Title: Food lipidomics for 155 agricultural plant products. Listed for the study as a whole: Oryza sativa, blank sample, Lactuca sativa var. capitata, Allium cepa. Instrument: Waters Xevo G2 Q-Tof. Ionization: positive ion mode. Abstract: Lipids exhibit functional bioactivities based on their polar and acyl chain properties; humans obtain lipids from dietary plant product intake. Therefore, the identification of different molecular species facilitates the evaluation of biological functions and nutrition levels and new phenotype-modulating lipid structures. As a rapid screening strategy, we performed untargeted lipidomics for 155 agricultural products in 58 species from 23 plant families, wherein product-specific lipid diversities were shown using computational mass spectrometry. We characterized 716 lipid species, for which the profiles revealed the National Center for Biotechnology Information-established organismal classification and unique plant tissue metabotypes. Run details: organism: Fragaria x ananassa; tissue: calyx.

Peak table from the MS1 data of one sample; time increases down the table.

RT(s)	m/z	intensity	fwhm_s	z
128	1058.331	1.1e3	4	2
128	247.139	4.9e2	3	-
128	1059.094	4.3e2	5	-
128	1057.823	3.3e2	3	-
128	512.320	1.4e3	3	-
128	285.219	1.1e3	3	-
128	1058.083	1.1e3	4	2
128	337.185	9.6e2	4	-
128	738.459	6.0e2	2	-
128	592.354	4.7e2	2	-
128	255.236	3.4e2	3	-
129	179.070	6.8e2	3	-
129	856.533	3.8e2	2	-
129	628.251	1.5e3	5	-
129	352.323	9.4e2	6	-
129	312.364	8.7e2	5	-
129	444.254	5.8e2	4	-
129	840.547	4.7e2	2	-
129	1195.629	3.8e2	3	-
129	170.126	3.4e2	4	-
129	771.495	3.3e2	4	-
129	181.121	3.2e2	5	-
130	311.162	1.4e3	3	1
130	624.431	9.9e2	3	-
130	631.246	8.9e2	3	-
130	1143.627	8.8e2	5	1
130	591.368	4.7e2	5	-
130	589.359	4.5e2	3	-
130	532.394	3.5e2	4	-
130	659.412	3.5e2	5	-
131	184.072	1.4e3	4	-
131	838.523	8.2e2	3	-
131	581.392	4.8e2	5	-
131	469.301	3.5e2	3	-
131	437.340	1.3e3	3	-
131	468.291	1.2e3	4	-
131	586.324	5.1e2	6	2
131	300.291	3.6e2	3	-
132	546.331	1.7e3	5	-
132	547.324	7.3e2	6	-
132	633.417	4.9e2	6	-
132	568.818	4.3e2	5	-
132	628.352	4.1e2	5	-
132	391.289	3.6e2	4	-
132	203.110	6.2e2	3	-
132	712.463	4.2e2	6	1
132	516.366	4.0e2	3	-
133	692.424	1.7e3	3	1
133	547.343	6.4e2	4	-
133	548.334	5.0e2	3	-
133	179.071	8.1e2	4	-
133	293.159	4.8e2	3	-
133	758.503	4.0e2	4	-
133	128.107	3.7e2	4	-
133	333.219	3.2e2	5	-
134	693.407	5.4e2	3	-
134	812.507	3.9e2	3	-
135	704.486	9.9e2	8	-
135	696.466	5.0e2	12	-
135	1054.578	1.2e3	3	-
135	617.413	8.1e2	5	-
135	756.492	6.3e2	4	-
135	794.491	6.1e2	4	-
135	758.494	6.0e2	4	-
135	546.387	3.6e2	6	-
136	1054.329	1.2e3	3	2
136	305.176	8.1e2	4	-
137	502.304	1.4e3	6	-
137	599.404	8.4e2	8	-
137	170.129	6.8e2	13	-
137	617.426	5.5e2	9	-
137	697.458	4.2e2	4	-
137	1139.971	4.0e2	4	-
137	751.461	4.1e2	6	-
137	616.417	3.8e2	5	-
137	301.220	3.7e2	10	-
139	815.510	4.8e2	5	-
139	815.551	4.2e2	5	-
140	720.474	1.4e3	7	-
140	700.448	1.1e3	5	-
140	731.452	7.7e2	8	-
140	181.125	4.1e2	6	-
141	445.314	1.6e3	7	1
141	585.821	1.1e3	7	-
141	420.326	9.9e2	10	-
141	633.408	8.8e2	8	-
141	149.024	8.4e2	12	-
141	351.197	7.1e2	5	-
141	564.802	6.4e2	3	-
141	169.134	5.6e2	16	-
141	591.253	5.2e2	8	-
141	650.439	4.1e2	12	-
141	1136.642	4.0e2	11	1
141	569.327	3.8e2	9	-
141	385.295	1.5e3	5	-
141	1094.600	1.1e3	7	1
141	540.309	1.1e3	4	-
141	249.186	9.1e2	3	-
141	1171.646	8.6e2	7	-
141	706.426	8.4e2	6	-
141	1138.656	7.4e2	6	1
141	986.607	6.6e2	5	-
141	560.413	6.5e2	9	1
141	1136.610	6.5e2	6	-
141	732.451	6.4e2	5	-
141	427.307	6.2e2	5	-
141	581.399	4.9e2	6	-
141	261.146	3.9e2	5	-
143	660.422	1.4e3	4	1
143	413.364	1.3e3	6	-
143	1096.603	1.3e3	6	-
143	1172.665	8.3e2	5	-
143	634.423	4.1e2	4	-
144	425.376	7.4e2	7	-
144	1095.620	5.2e2	10	-
144	618.445	3.4e2	6	-
145	561.342	1.1e3	4	-
145	618.403	7.1e2	5	-
145	882.525	6.6e2	9	-
146	785.479	1.8e3	4	-
146	662.419	1.4e3	6	-
146	496.287	1.3e3	3	-
146	565.804	4.0e2	5	-
147	663.421	1.2e3	4	-
147	680.484	8.2e2	5	1
147	271.268	3.8e2	9	-
148	629.459	3.8e2	12	-
148	664.432	3.3e2	4	-
148	371.099	3.4e2	12	-
150	443.384	1.2e3	4	1
150	319.190	8.5e2	6	-
150	313.272	3.5e2	8	-
151	748.470	1.3e3	3	-
151	586.831	1.2e3	5	2
151	1172.666	5.3e2	6	-
151	574.828	4.6e2	5	-
151	336.246	4.5e2	4	-
152	749.484	4.2e2	7	-
152	1172.643	4.1e2	8	-
152	337.250	3.3e2	8	-
152	587.830	3.3e2	4	-
152	620.373	3.3e2	5	-
153	618.393	1.4e3	5	-
153	561.376	8.4e2	5	-
153	619.384	8.1e2	5	-
153	188.959	6.5e2	29	-
153	547.394	4.4e2	8	-
153	1106.598	3.2e2	11	-
153	1139.991	1.7e3	4	-
153	270.278	9.5e2	4	-
153	604.441	8.7e2	10	-
153	1139.310	7.8e2	3	-
153	1140.634	5.7e2	5	-
153	129.104	4.4e2	7	-
153	679.454	3.8e2	6	-
154	840.534	1.5e3	6	1
154	636.410	9.0e2	6	-
154	678.482	6.6e2	7	-
154	582.402	6.2e2	8	-
154	720.453	5.2e2	9	1
154	696.466	3.3e2	6	-
155	308.295	1.5e3	4	-
155	167.106	6.2e2	9	-
155	714.481	3.8e2	7	-
156	617.418	1.0e3	10	-
156	1096.575	4.4e2	9	-
156	594.399	4.1e2	6	-
156	659.456	3.6e2	6	-
156	301.256	3.3e2	5	-
157	574.363	8.6e2	5	-
157	636.436	6.3e2	7	-
157	568.421	6.0e2	7	-
157	824.541	7.5e2	7	-
157	788.511	4.3e2	3	-
158	1080.889	8.9e2	3	-
158	676.416	6.8e2	4	-
158	619.428	4.7e2	6	-
159	271.277	7.0e2	8	-
159	676.437	4.4e2	4	-
160	566.387	1.7e3	5	-
161	1072.615	7.5e2	7	-
161	1073.595	3.4e2	7	-
162	611.457	5.4e2	4	-
162	175.152	3.8e2	5	-
162	427.390	3.4e2	4	-
163	491.351	1.0e3	3	-
163	569.319	5.6e2	6	-
163	229.200	5.4e2	3	-
163	339.271	3.3e2	6	-
164	970.605	9.5e2	5	1
164	988.600	6.5e2	3	-
164	617.406	4.9e2	5	-
164	588.449	4.0e2	10	-
164	171.148	8.2e2	8	-
164	569.825	6.6e2	3	-
164	328.320	5.5e2	15	-
164	773.517	5.2e2	5	-
164	969.602	4.9e2	3	-
164	456.346	4.2e2	5	-
164	796.512	4.0e2	6	-
